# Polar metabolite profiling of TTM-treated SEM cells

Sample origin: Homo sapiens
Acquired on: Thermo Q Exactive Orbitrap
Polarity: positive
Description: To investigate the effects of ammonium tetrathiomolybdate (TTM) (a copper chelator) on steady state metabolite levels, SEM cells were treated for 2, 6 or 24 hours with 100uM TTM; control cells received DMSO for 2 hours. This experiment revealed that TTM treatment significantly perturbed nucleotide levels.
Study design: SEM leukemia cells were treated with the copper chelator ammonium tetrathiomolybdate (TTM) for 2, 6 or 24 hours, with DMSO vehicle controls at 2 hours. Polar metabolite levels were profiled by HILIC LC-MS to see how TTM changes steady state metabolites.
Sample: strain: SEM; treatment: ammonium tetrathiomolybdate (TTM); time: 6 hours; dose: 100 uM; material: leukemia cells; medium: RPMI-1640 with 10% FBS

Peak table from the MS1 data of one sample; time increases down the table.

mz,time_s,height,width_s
210.098,565,2.1e5,12
425.046,565,2.0e5,21
145.061,565,2.0e5,21
286.104,565,1.9e5,20
347.109,565,1.8e5,23
373.125,565,1.6e5,32
268.082,565,1.4e5,27
359.109,565,1.3e5,17
299.077,565,1.3e5,6
367.095,565,1.0e5,18
273.109,566,4.3e5,13
330.130,566,3.5e5,21
356.073,566,3.1e5,31
433.097,566,2.9e5,27
123.100,566,2.6e5,114
333.178,566,2.4e5,9
231.038,566,2.3e5,10
332.109,566,2.1e5,27
267.098,566,1.9e5,17
251.096,566,1.7e5,29
498.147,566,1.7e5,12
184.108,566,1.6e5,31
281.107,566,1.4e5,13
356.119,566,1.4e5,20
244.191,566,1.3e5,20
377.051,566,1.0e5,13
215.064,567,8.6e5,10
375.092,567,5.1e5,40
338.120,567,3.7e5,10
229.082,567,3.5e5,23
145.050,567,2.6e5,28
228.098,567,2.2e5,10
244.166,567,2.2e5,14
237.170,567,2.1e5,153
314.099,567,2.1e5,20
120.045,567,1.8e5,18
530.173,567,1.7e5,17
203.103,567,1.5e5,8
343.115,567,1.5e5,16
245.114,567,1.4e5,9
331.003,567,1.3e5,32
193.082,568,8.0e5,13
226.038,568,3.8e5,10
528.158,568,3.6e5,15
126.055,568,3.6e5,14
340.136,568,3.2e5,10
558.168,568,2.1e5,10
365.107,568,2.0e5,28
384.115,568,2.0e5,12
402.104,568,1.9e5,20
372.093,568,1.5e5,22
96.081,568,1.3e5,13
419.060,568,1.2e5,14
401.120,568,1.1e5,9
274.056,569,5.9e5,21
148.069,569,5.2e5,13
256.046,569,3.1e5,18
146.166,569,3.0e5,26
148.051,569,2.9e5,14
317.084,569,2.9e5,8
457.305,569,2.8e5,90
89.108,569,2.5e5,37
452.141,569,1.7e5,24
360.151,569,1.4e5,10
500.163,569,1.3e5,12
150.077,570,7.7e5,14
96.045,570,7.2e5,16
380.120,570,6.5e5,113
160.061,570,6.4e5,13
328.067,570,4.9e5,15
85.029,570,3.8e5,9
130.046,570,3.6e5,13
322.018,570,2.3e5,17
272.172,570,2.2e5,24
153.071,570,1.9e5,8
250.052,570,1.8e5,17
114.116,570,1.7e5,6
307.114,570,1.6e5,60
80.050,570,1.5e5,13
403.136,570,1.4e5,27
130.045,571,6.1e5,15
399.131,571,4.4e5,10
238.046,571,4.1e5,13
198.053,571,2.8e5,11
353.125,571,2.8e5,9
115.039,571,2.7e5,20
234.052,571,2.6e5,13
421.112,571,2.2e5,9
341.099,571,2.1e5,21
722.512,571,2.1e5,45
188.092,571,2.0e5,29
131.034,573,6.7e5,14
110.057,573,5.4e5,14
114.055,573,5.2e5,22
516.155,573,5.2e5,13
144.139,573,2.5e5,107
127.039,573,2.4e5,17
230.140,573,2.3e5,35
363.188,573,2.0e5,14
97.029,573,1.6e5,15
246.157,573,1.6e5,10
317.098,573,1.6e5,32
420.320,573,1.3e5,23
538.137,574,6.8e5,10
110.072,574,4.3e5,26
389.121,574,3.1e5,16
171.186,574,2.6e5,332
164.081,574,2.2e5,24
164.092,574,2.2e5,46
462.363,574,2.2e5,124
201.059,574,2.1e5,44
87.092,574,1.9e5,63
295.212,574,1.7e5,120
114.111,574,1.7e5,58
222.030,575,7.0e5,35
339.109,575,6.5e5,14
164.056,575,5.1e5,20
158.166,575,4.7e5,236
391.175,575,2.8e5,18
284.033,575,2.6e5,14
286.069,575,2.2e5,11
277.056,575,2.0e5,9
187.019,575,1.4e5,23
286.249,575,1.4e5,11
395.162,576,9.4e5,14
236.113,576,2.6e5,13
247.141,576,2.4e5,16
275.040,576,2.3e5,8
116.144,576,1.8e5,17
187.081,576,1.8e5,35
291.119,576,1.2e5,7
155.082,577,1.9e5,23
414.125,577,1.4e5,35
298.097,578,3.5e5,15
179.083,578,1.6e5,10
147.092,578,1.4e5,24
203.067,579,4.6e5,18
711.122,579,2.5e5,16
184.093,579,2.4e5,16
166.098,579,1.4e5,14
156.042,581,5.7e5,28
263.050,581,4.1e5,14
529.049,581,2.0e5,12
244.166,581,2.0e5,6
106.087,581,1.4e5,10
88.040,582,6.1e5,26
543.027,582,3.4e5,14
145.170,582,3.2e5,73
192.051,582,2.7e5,16
120.102,582,2.1e5,45
294.055,582,1.9e5,135
377.120,582,1.5e5,8
468.136,582,1.5e5,7
726.091,582,1.4e5,8
710.119,583,9.8e5,17
274.069,583,5.1e5,10
376.027,583,4.4e5,12
530.056,583,3.3e5,10
239.067,583,2.2e5,13
748.103,583,2.1e5,14
837.149,583,2.1e5,6
560.080,583,2.0e5,15
288.108,583,1.9e5,9
185.045,583,1.8e5,14
246.061,583,1.7e5,10
244.191,583,1.3e5,18
139.056,584,8.3e5,12
691.140,584,5.8e5,16
329.128,584,5.2e5,21
273.072,584,2.8e5,15
173.056,584,2.0e5,24
184.140,584,1.7e5,16
401.152,584,1.6e5,15
76.458,584,1.3e5,9
563.124,585,5.0e5,15
315.081,585,3.0e5,14
355.012,585,2.8e5,12
716.159,585,2.2e5,13
318.119,585,2.1e5,15
153.103,585,1.9e5,18
241.082,585,1.9e5,53
357.009,585,1.7e5,14
309.080,585,1.5e5,13
356.120,585,1.3e5,15
404.120,586,2.7e5,26
261.109,586,2.6e5,18
191.165,586,2.3e5,609
166.027,586,2.0e5,37
371.109,586,1.7e5,16
349.125,586,1.6e5,58
357.082,586,1.6e5,37
159.150,586,1.5e5,9
342.083,586,1.5e5,9
373.125,586,1.4e5,16
76.459,586,1.3e5,10
195.077,586,1.2e5,15
284.098,586,1.2e5,8
528.056,588,5.1e5,16
86.097,588,2.9e5,36
243.130,588,1.8e5,31
